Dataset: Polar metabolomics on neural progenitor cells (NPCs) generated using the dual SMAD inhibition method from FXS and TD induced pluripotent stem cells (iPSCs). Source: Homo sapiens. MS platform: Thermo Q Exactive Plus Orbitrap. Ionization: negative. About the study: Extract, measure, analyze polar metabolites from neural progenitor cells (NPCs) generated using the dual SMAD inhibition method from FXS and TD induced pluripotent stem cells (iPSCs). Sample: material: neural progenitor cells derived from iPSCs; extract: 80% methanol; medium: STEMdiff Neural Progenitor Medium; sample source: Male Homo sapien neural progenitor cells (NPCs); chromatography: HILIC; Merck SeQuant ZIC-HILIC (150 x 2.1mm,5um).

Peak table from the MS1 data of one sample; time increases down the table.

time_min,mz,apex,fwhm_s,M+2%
0.11,106.043,1.7e5,10,-
0.13,117.019,4.6e5,9,-
0.18,131.060,1.4e5,12,-
0.20,106.036,1.6e5,6,-
0.25,93.027,1.6e5,13,-
0.32,117.020,4.5e5,6,-
0.39,117.020,6.2e5,11,-
0.39,220.083,2.3e5,6,-
0.39,219.052,2.1e5,19,-
0.39,93.027,1.8e5,39,-
0.39,215.105,1.8e5,27,-
0.39,179.093,1.7e5,23,-
0.39,192.088,1.7e5,11,-
0.39,171.030,1.6e5,14,-
0.39,207.052,1.5e5,33,-
0.39,174.086,1.5e5,16,-
0.42,195.067,1.4e5,9,-
0.51,100.998,8.3e5,6,-
0.54,217.084,2.2e5,23,-
0.54,134.059,1.8e5,12,-
0.54,175.025,1.7e5,23,-
0.54,96.019,1.4e5,20,-
0.66,106.036,2.1e5,14,-
0.68,170.996,1.7e5,45,-
0.73,170.071,2.1e5,20,-
0.73,220.083,2.1e5,3,-
0.73,82.048,1.6e5,10,-
0.73,124.047,1.6e5,49,-
0.75,192.041,1.8e5,23,-
0.75,101.982,1.8e5,14,-
0.75,163.069,1.7e5,23,-
0.75,125.054,1.6e5,42,-
0.78,199.081,2.0e5,11,-
0.78,204.052,1.8e5,11,-
0.78,147.075,1.7e5,33,-
0.78,217.109,1.6e5,13,-
0.78,112.998,1.5e5,9,-
0.78,142.061,1.4e5,17,-
0.80,117.019,7.1e5,14,-
0.80,214.109,2.2e5,45,-
0.80,207.052,1.7e5,10,-
0.80,134.058,1.5e5,6,-
0.80,163.050,1.4e5,9,-
0.83,107.037,6.9e5,10,-
0.83,174.030,1.7e5,7,-
0.83,153.066,1.6e5,62,-
0.83,205.109,1.6e5,16,-
0.83,115.002,1.6e5,49,-
0.83,186.066,1.5e5,11,-
0.87,126.066,1.4e5,17,-
0.90,80.010,1.6e5,26,-
0.97,134.046,2.3e5,46,-
0.97,156.040,1.9e5,6,-
0.97,174.030,1.6e5,16,-
0.97,170.071,1.6e5,22,-
0.97,197.057,1.6e5,24,-
0.97,181.072,1.6e5,62,-
0.99,123.038,1.5e5,10,-
1.02,102.055,1.5e5,55,-
1.02,170.996,1.5e5,16,-
1.07,171.030,1.6e5,12,-
1.09,117.019,6.3e5,24,-
1.09,215.057,1.8e5,65,-
1.09,148.070,1.7e5,30,-
1.09,175.098,1.5e5,16,-
1.09,199.081,1.5e5,12,-
1.09,192.088,1.4e5,24,-
1.11,100.998,7.7e5,7,-
1.11,189.089,2.0e5,56,-
1.11,190.081,1.5e5,40,-
1.11,163.069,1.4e5,23,-
1.11,207.052,1.4e5,34,-
1.16,134.046,1.8e5,11,-
1.16,212.074,1.7e5,67,-
1.21,132.029,2.8e5,19,-
1.21,142.061,1.6e5,7,-
1.21,195.051,1.4e5,26,-
1.28,134.046,2.0e5,11,-
1.35,185.111,1.5e5,68,-
1.38,107.049,3.0e5,47,-
1.38,124.047,1.6e5,30,-
1.38,182.963,1.5e5,79,-
1.42,164.071,1.6e5,20,-
1.45,123.038,1.7e5,20,-
1.45,219.052,1.6e5,14,-
1.45,122.966,1.5e5,42,-
1.54,117.019,5.9e5,11,-
1.57,100.998,7.2e5,11,-
1.59,106.044,2.4e5,9,-
1.59,197.057,1.4e5,14,-
1.59,103.998,1.4e5,43,-
1.66,106.036,2.2e5,7,-
1.69,126.066,1.4e5,26,-
1.71,117.019,4.8e5,10,-
1.71,107.036,4.8e5,6,-
1.71,122.966,1.5e5,10,-
1.71,123.038,1.5e5,10,-
1.76,170.996,1.8e5,37,-
1.78,771.518,2.6e5,7,-
1.78,176.065,2.3e5,11,-
1.78,219.052,1.8e5,7,-
1.81,117.019,1.1e6,6,-
1.81,773.535,1.0e6,9,-
1.81,84.019,4.8e5,11,-
1.81,118.003,4.6e5,6,-
1.81,170.046,4.1e5,6,-
1.81,206.068,3.0e5,10,-
1.81,148.070,2.9e5,6,-
1.81,149.071,2.8e5,6,-
1.81,129.029,2.8e5,6,-
1.81,197.057,2.6e5,6,-
1.81,153.066,2.6e5,17,-
1.81,215.057,2.5e5,20,-
1.81,164.057,2.4e5,55,-
1.81,217.084,2.4e5,4,-
1.81,799.550,2.4e5,7,-
1.81,189.089,2.3e5,34,-
1.81,188.046,2.3e5,4,-
1.81,231.088,2.3e5,4,-
1.81,142.061,2.3e5,7,-
1.81,156.040,2.3e5,6,-
1.81,186.041,2.3e5,10,-
1.81,199.081,2.2e5,6,-
1.81,154.025,2.2e5,11,-
1.81,176.093,2.2e5,4,-
1.81,181.072,2.2e5,6,-
1.81,204.052,2.1e5,11,-
1.81,101.034,2.1e5,17,-
1.81,745.503,2.1e5,7,-
1.81,166.025,2.1e5,10,-
1.81,207.052,2.1e5,13,-
1.81,205.109,2.0e5,4,-
1.81,214.109,2.0e5,21,-
1.81,175.025,2.0e5,11,-
1.81,178.025,1.9e5,4,-
1.81,109.051,1.9e5,10,-
1.81,101.982,1.9e5,13,-
1.81,131.060,1.9e5,32,-
1.81,170.071,1.9e5,4,-
1.81,147.074,1.8e5,13,-
1.81,195.051,1.8e5,27,-
1.81,167.045,1.8e5,7,-
1.81,190.080,1.8e5,7,-
1.81,188.082,1.8e5,4,-
1.81,103.029,1.8e5,7,-
1.81,160.087,1.7e5,16,-
1.81,201.041,1.7e5,9,-
1.81,181.051,1.7e5,10,-
1.81,120.032,1.7e5,7,-
1.81,192.088,1.7e5,4,-
1.81,174.086,1.7e5,24,-
1.81,96.019,1.7e5,13,-
1.81,112.998,1.7e5,62,-
1.81,228.052,1.6e5,6,-
1.81,139.069,1.5e5,17,-
1.81,797.534,1.5e5,6,-
1.81,163.050,1.4e5,20,-
1.83,747.519,7.2e5,9,-
1.86,883.535,1.1e6,9,-
1.86,788.546,1.1e6,7,-
1.86,786.530,1.1e6,9,-
1.86,485.283,1.0e6,9,-
1.86,812.545,7.4e5,9,-
1.86,810.530,6.7e5,10,-
1.86,760.514,5.9e5,7,-
1.86,838.561,4.7e5,9,-
1.86,859.535,4.2e5,7,-
1.86,836.545,3.2e5,9,-
1.86,840.575,3.0e5,7,-
1.86,404.761,2.6e5,10,-
1.86,418.777,2.1e5,9,-
1.86,758.498,1.8e5,7,-
1.88,748.528,6.8e5,17,-
1.88,861.550,5.2e5,9,-
1.88,297.153,5.1e5,10,-
1.88,392.761,4.7e5,10,-
1.88,107.049,2.9e5,46,-
1.88,405.769,2.5e5,9,-
1.88,784.514,2.2e5,7,-
1.88,724.529,2.1e5,18,-
1.88,379.753,2.0e5,7,-
1.88,429.374,4.7e5,8,5
1.88,393.769,3.7e5,9,-
1.90,764.524,1.1e6,13,-
1.90,100.998,8.9e5,6,-
1.90,115.014,8.7e5,6,-
1.90,76.987,8.2e5,6,-
1.90,109.003,5.1e5,6,-
1.90,79.029,4.9e5,11,-
1.90,132.029,4.9e5,6,-
1.90,740.525,4.8e5,18,-
1.90,119.035,4.6e5,11,-
1.90,85.003,3.9e5,11,-
1.90,121.003,3.6e5,6,-
1.90,106.043,3.4e5,20,-
1.90,220.083,3.3e5,11,-
1.90,144.019,3.2e5,14,-
1.90,127.014,2.6e5,6,-
1.90,72.008,2.6e5,60,-
1.90,192.077,2.5e5,6,-
